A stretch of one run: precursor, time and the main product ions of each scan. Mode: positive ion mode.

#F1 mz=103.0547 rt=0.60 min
strong (>30%): 103.0544
medium (5-30%): 96.0534 77.0403

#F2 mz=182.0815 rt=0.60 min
strong (>30%): 182.0848 165.0558 159.9692 141.9588 136.0787 131.9771 123.0428 119.0484
medium (5-30%): 137.0774 113.9640

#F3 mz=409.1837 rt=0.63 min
strong (>30%): 409.1825
medium (5-30%): 407.1836 166.0864 120.0799
weak (<5%): 370.0484 339.2139 276.0893 209.0634 208.9356 128.0598

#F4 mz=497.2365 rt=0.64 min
strong (>30%): 497.2362
weak (<5%): 495.3926 375.2449 365.1992 341.2411 340.9246 324.1553 259.0332 166.0888 139.9624

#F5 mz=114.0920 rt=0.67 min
strong (>30%): 114.0906
medium (5-30%): 108.9602 100.9423 96.0111 90.9523

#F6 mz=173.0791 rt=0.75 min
strong (>30%): 173.0799
medium (5-30%): 169.1292 150.0186 140.9510 128.0718 128.0108 122.0180 116.0788 102.9677 82.0145

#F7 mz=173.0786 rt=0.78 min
strong (>30%): 173.0794
medium (5-30%): 164.0847 161.0491 156.1409 149.9364 130.9668 121.0655 116.0696 99.1018 90.0513

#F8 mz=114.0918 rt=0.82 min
strong (>30%): 114.0914
medium (5-30%): 90.9480

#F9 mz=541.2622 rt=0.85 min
strong (>30%): 541.2608
medium (5-30%): 539.2631
weak (<5%): 400.9148 372.1125 327.0603 231.1106 225.0760 217.0642 188.0700 153.0355

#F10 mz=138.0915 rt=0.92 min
strong (>30%): 121.0172

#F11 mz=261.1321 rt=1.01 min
strong (>30%): 261.1306
medium (5-30%): 244.0487 220.0368 216.1123 175.0469 160.0965 146.9980 133.9657 132.1016 118.9522

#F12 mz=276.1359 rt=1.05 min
strong (>30%): 259.1179 251.0904 234.0175 225.1419 220.0773 213.9155 167.1617 147.0934 128.1487 100.1107

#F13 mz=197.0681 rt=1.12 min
strong (>30%): 197.0680 140.0463
medium (5-30%): 184.9569 174.9747 173.9781 140.9528 135.0895 126.9563 123.0412 84.0821

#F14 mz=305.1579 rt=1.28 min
strong (>30%): 305.1543 303.1526
medium (5-30%): 279.9878 263.0161 257.1262 215.0171 186.0305 158.1157 124.9867 89.0619

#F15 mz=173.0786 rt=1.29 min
strong (>30%): 173.0792 150.0159 122.0177
medium (5-30%): 154.0853 151.0148 132.1076 131.9480 125.9889 122.9832 84.9601

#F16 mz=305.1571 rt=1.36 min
strong (>30%): 305.1572 303.1423
medium (5-30%): 303.1927 263.9037 245.8943 195.0633 180.8901 176.0750 173.1369 122.0729

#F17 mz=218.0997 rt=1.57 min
strong (>30%): 207.0545 172.1338 170.0678 161.0629 122.0417 113.0360
medium (5-30%): 200.1294 189.0446 171.0313 86.0202

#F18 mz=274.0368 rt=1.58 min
strong (>30%): 251.0166 233.0136 223.0270 222.0159 205.0165 177.0215 154.9615 136.9522 90.9483
medium (5-30%): 146.9625

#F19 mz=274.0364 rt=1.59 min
strong (>30%): 251.0215 222.0217 205.0199 161.0273 136.9517
medium (5-30%): 233.0061 223.0245 183.0336 130.9435 118.9434

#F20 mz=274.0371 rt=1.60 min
strong (>30%): 251.0207 205.0150
medium (5-30%): 250.0133 233.0106 175.0029 136.9545 130.9438 128.9494 118.9442 100.9704

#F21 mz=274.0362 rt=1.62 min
strong (>30%): 251.0175 233.0113 205.0160 187.0063 177.0225 136.9519
medium (5-30%): 223.0275 215.0005 159.0108 143.0153

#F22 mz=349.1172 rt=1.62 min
strong (>30%): 339.1341 321.1204 293.1291 235.0512 217.0412 207.0527 179.0599 143.0393 84.9613
medium (5-30%): 253.0560

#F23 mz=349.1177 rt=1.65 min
strong (>30%): 339.1357 321.1216 254.0560 253.0609 235.0486 207.0550 179.0610 170.0722 143.0398 84.9611

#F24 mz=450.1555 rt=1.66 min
strong (>30%): 319.0817 292.0888 291.0898 290.0811 274.0883 273.0804 272.0676 262.0842 231.0310 177.0221

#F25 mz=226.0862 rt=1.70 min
strong (>30%): 177.0218 159.0143
medium (5-30%): 223.0324 203.9355 191.1164 185.8603 175.0273 160.0482 108.9574 87.0824

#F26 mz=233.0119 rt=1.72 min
strong (>30%): 223.0262 205.0152 136.9538
medium (5-30%): 206.0162 188.0099 175.0114 171.0121 159.0975 158.0959 154.9626

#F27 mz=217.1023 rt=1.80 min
strong (>30%): 217.1051 144.0813
medium (5-30%): 211.0705 207.0567 179.0643 122.0447 120.9830 116.0576 114.9952 91.0590

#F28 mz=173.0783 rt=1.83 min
strong (>30%): 173.0771
medium (5-30%): 152.0188 150.0198 149.9409 147.0017 143.9691 128.9832 121.0625 85.0648 84.9614

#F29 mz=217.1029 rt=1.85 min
strong (>30%): 217.0993 144.0801
medium (5-30%): 207.0516 194.9966 188.0754 175.0408 145.0222 132.0833 129.0935 129.0535

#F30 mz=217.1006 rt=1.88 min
strong (>30%): 144.0816
medium (5-30%): 207.0579 194.1297 194.0657 181.0888 147.0432 143.0677 130.9758 112.9734 102.9721

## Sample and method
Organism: Homo sapiens
Mass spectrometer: maXis
Preparation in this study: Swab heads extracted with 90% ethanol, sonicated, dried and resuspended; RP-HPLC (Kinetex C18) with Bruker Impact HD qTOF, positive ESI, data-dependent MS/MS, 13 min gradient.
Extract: 90% ethanol
Material: feces (swab extract)
Method: RP C18 LC-MS/MS positive, maXis qTOF
Study: AMG 500 antibiotics 09222016
